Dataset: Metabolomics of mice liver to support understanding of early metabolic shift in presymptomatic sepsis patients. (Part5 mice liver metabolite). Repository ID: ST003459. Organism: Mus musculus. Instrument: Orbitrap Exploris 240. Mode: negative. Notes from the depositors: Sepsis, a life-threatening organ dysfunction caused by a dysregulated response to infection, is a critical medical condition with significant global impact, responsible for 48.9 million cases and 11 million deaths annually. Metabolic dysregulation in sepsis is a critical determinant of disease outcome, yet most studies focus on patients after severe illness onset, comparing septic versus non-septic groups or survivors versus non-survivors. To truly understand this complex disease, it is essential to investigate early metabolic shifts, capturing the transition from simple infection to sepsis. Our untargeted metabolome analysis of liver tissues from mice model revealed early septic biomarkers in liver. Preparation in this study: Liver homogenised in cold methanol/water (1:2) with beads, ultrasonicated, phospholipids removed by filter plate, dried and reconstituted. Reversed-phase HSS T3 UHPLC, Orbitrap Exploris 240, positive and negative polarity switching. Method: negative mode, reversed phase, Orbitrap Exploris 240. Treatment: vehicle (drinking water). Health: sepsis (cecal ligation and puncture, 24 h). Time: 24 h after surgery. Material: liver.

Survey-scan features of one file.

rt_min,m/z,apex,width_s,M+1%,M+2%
1.25,139.985,1.1e5,3,-,-
1.25,259.816,6.9e4,3,-,-
1.25,323.979,6.9e4,5,-,-
1.25,244.877,4.4e4,2,-,-
1.25,326.927,4.1e4,3,-,-
1.25,185.875,3.8e4,5,-,-
1.25,247.810,3.4e4,3,-,-
1.27,277.923,1.9e5,3,-,-
1.27,313.950,1.7e5,4,-,-
1.27,277.973,1.4e5,4,-,-
1.27,151.061,1.1e5,3,-,-
1.27,241.947,8.5e4,3,-,-
1.27,209.067,8.4e4,3,-,-
1.27,315.947,5.3e4,5,-,-
1.27,249.978,5.2e4,3,-,-
1.27,247.040,5.1e4,2,-,-
1.27,265.949,3.9e4,3,-,-
1.27,295.025,3.5e4,5,-,-
1.27,221.025,3.4e4,3,-,-
1.27,231.968,3.2e4,5,-,-
1.28,180.973,1.8e5,5,-,-
1.28,159.869,1.6e5,3,-,-
1.28,194.103,1.3e5,3,-,-
1.28,323.060,1.2e5,3,-,-
1.28,297.955,1.2e5,3,-,-
1.28,308.099,1.1e5,3,-,-
1.28,162.077,7.5e4,2,-,-
1.28,178.880,6.1e4,5,-,-
1.28,203.067,4.9e4,2,-,-
1.28,260.089,3.2e4,5,-,-
1.29,100.934,1.3e5,3,-,-
1.29,173.926,7.2e4,3,-,-
1.29,177.845,5.7e4,5,-,-
1.29,119.908,5.2e4,3,-,-
1.29,179.981,3.6e4,13,-,-
1.30,333.932,1.9e5,4,-,-
1.30,187.873,1.4e5,5,-,-
1.30,219.863,1.3e5,5,-,-
1.30,129.867,1.2e5,4,-,-
1.30,165.844,1.1e5,4,-,-
1.30,189.870,1.0e5,5,-,-
1.30,335.929,1.0e5,4,-,-
1.30,123.878,7.6e4,5,-,-
1.30,201.802,7.3e4,5,-,-
1.30,164.039,6.9e4,3,-,-
1.30,228.846,6.5e4,3,-,-
1.30,143.884,6.3e4,5,-,-
1.30,213.873,6.0e4,6,-,-
1.30,179.842,5.9e4,5,-,-
1.30,174.088,5.4e4,3,-,-
1.30,131.082,5.3e4,3,-,-
1.30,145.881,5.1e4,4,-,-
1.30,203.844,4.6e4,4,-,-
1.30,220.814,4.1e4,3,-,-
1.30,238.875,3.8e4,5,-,-
1.30,205.083,3.8e4,3,-,-
1.30,218.817,3.3e4,3,-,-
1.30,230.843,3.3e4,6,-,-
1.30,148.879,3.2e4,5,-,-
1.30,283.856,3.2e4,4,-,-
1.31,187.861,1.4e5,5,-,-
1.31,239.931,1.3e5,3,-,-
1.31,277.904,8.7e4,3,-,-
1.31,189.858,8.2e4,9,-,-
1.31,238.858,5.8e4,4,-,-
1.31,240.855,4.3e4,9,-,-
1.31,296.917,3.9e4,3,-,-
1.32,247.963,2.0e5,3,-,-
1.32,283.939,1.5e5,4,-,-
1.32,172.830,8.2e4,14,-,-
1.32,149.045,7.6e4,5,-,-
1.32,271.915,6.6e4,3,-,-
1.32,293.968,5.9e4,3,-,-
1.32,285.936,3.6e4,3,-,-
1.32,177.041,3.3e4,3,-,-
1.33,406.112,1.9e5,2,-,-
1.33,319.000,1.8e5,3,-,-
1.33,346.944,1.6e5,3,-,-
1.33,220.083,1.6e5,4,-,-
1.33,119.035,1.2e5,3,-,-
1.33,347.860,1.1e5,2,-,-
1.33,345.864,9.9e4,2,-,-
1.33,380.924,8.1e4,3,-,-
1.33,247.986,7.7e4,3,-,-
1.33,382.921,6.6e4,3,-,-
1.33,246.978,6.6e4,3,-,-
1.33,266.088,6.1e4,4,-,-
1.33,313.881,5.4e4,3,-,-
1.33,405.917,4.6e4,3,-,-
1.33,226.921,4.6e4,3,-,-
1.33,354.976,4.6e4,3,-,-
1.33,174.829,4.4e4,10,-,-
1.33,365.005,4.1e4,3,-,-
1.33,216.099,3.4e4,3,-,-
1.35,110.985,1.1e5,4,-,-
1.35,284.947,5.7e4,3,-,-
1.35,254.986,5.2e4,3,-,-
1.35,175.072,4.1e4,3,-,-
1.36,110.976,9.2e4,3,-,-
1.36,368.059,3.5e4,3,-,-
1.37,225.934,1.7e5,4,-,-
1.37,114.031,1.0e5,3,-,-
1.37,254.935,8.1e4,3,-,-
1.37,219.899,8.0e4,4,-,-
1.37,173.963,7.2e4,2,-,-
1.37,335.888,6.8e4,3,-,-
1.37,227.931,5.9e4,3,-,-
1.37,256.933,5.7e4,3,-,-
1.37,97.004,5.5e4,2,-,-
1.37,213.910,4.6e4,3,-,-
1.37,185.963,3.5e4,3,-,-
1.38,300.040,1.6e5,3,-,-
1.38,235.962,1.3e5,3,-,-
1.38,161.004,1.3e5,3,-,-
1.38,162.982,1.1e5,16,-,-
1.38,118.993,1.0e5,7,-,-
1.38,207.009,9.1e4,3,-,-
1.38,190.077,9.0e4,3,-,-
1.39,152.120,1.8e5,3,-,-
1.39,128.878,1.6e5,12,-,-
1.39,189.088,1.2e5,3,-,-
1.39,134.988,1.2e5,50,-,-
1.39,339.838,1.2e5,8,-,-
1.39,349.868,9.2e4,5,19,18
1.39,246.955,3.9e4,4,-,-
1.40,170.871,1.9e5,12,-,-
1.40,136.910,1.8e5,5,-,-
1.40,172.868,1.3e5,12,-,-
1.40,256.955,8.8e4,17,-,-
1.40,138.907,6.3e4,5,-,-
1.40,92.920,4.5e4,5,-,-
1.40,98.907,4.3e4,9,-,-
1.40,182.897,4.2e4,12,-,-
1.40,210.884,4.1e4,9,-,-
1.40,306.028,3.5e4,3,-,-
1.41,558.065,6.9e4,3,-,-
1.41,261.073,6.6e4,3,-,-
1.41,238.858,5.5e4,4,-,-
1.41,228.960,4.3e4,9,-,-
1.41,243.900,3.5e4,3,-,-
1.42,465.787,5.7e4,7,-,-
1.42,265.851,5.3e4,4,-,-
1.42,326.830,4.5e4,5,-,-
1.42,334.838,4.3e4,4,-,-
1.42,212.882,4.0e4,5,-,-
1.42,153.900,3.5e4,10,-,-
1.42,237.924,3.5e4,3,-,-
1.43,163.847,2.0e5,3,-,-
1.43,197.808,1.9e5,5,-,-
1.43,161.850,1.7e5,3,-,-
1.43,195.811,1.6e5,9,-,-
1.43,209.834,1.3e5,3,-,-
1.43,257.819,1.2e5,5,-,-
1.43,255.822,1.2e5,9,-,-
1.43,199.805,8.7e4,9,-,-
1.43,189.870,8.1e4,3,-,-
1.43,213.873,6.0e4,4,-,-
1.43,165.844,5.5e4,3,-,-
1.43,228.846,4.8e4,3,-,-
1.43,259.816,4.2e4,5,-,-
1.43,233.078,3.5e4,3,-,-
1.46,343.995,1.4e5,7,13,-
1.46,239.930,8.9e4,5,-,-
1.46,159.078,8.0e4,3,-,-
1.46,203.068,5.0e4,3,-,-
1.46,405.917,4.1e4,3,-,-
1.47,283.078,2.0e5,3,-,-
1.47,249.958,1.9e5,3,-,-
1.47,188.941,1.9e5,3,13,-
1.47,417.917,1.8e5,3,-,-
1.47,116.072,1.2e5,3,-,-
1.47,229.937,1.1e5,3,-,-
1.47,267.994,1.1e5,3,-,-
1.47,185.947,1.0e5,3,-,-
1.47,258.979,9.3e4,3,-,-
1.47,214.989,9.1e4,3,-,-
1.47,175.942,8.7e4,3,-,-
1.47,220.083,8.2e4,5,-,-
1.47,143.952,7.7e4,3,-,-
1.47,157.931,7.0e4,3,-,-
1.47,299.919,6.6e4,3,-,-
1.47,300.989,5.7e4,3,-,-
1.47,186.934,5.6e4,3,-,-
1.47,251.954,5.5e4,3,-,-
1.47,189.940,5.4e4,3,-,-
1.47,98.061,4.6e4,3,-,-
1.47,580.851,4.1e4,3,-,-
1.47,141.936,4.0e4,3,-,-
1.47,266.088,3.9e4,4,-,-
1.47,182.043,3.9e4,3,-,-
1.47,248.950,3.5e4,3,-,-
1.49,247.962,9.8e4,4,-,-
1.50,237.934,1.8e5,3,-,-
1.50,275.908,1.7e5,3,-,-
1.50,308.971,1.4e5,4,11,26
1.50,365.005,1.3e5,3,-,-
1.50,319.000,1.2e5,4,-,-
1.50,123.902,1.1e5,4,-,-
1.50,356.973,9.8e4,3,-,-
1.50,380.924,8.9e4,3,-,-
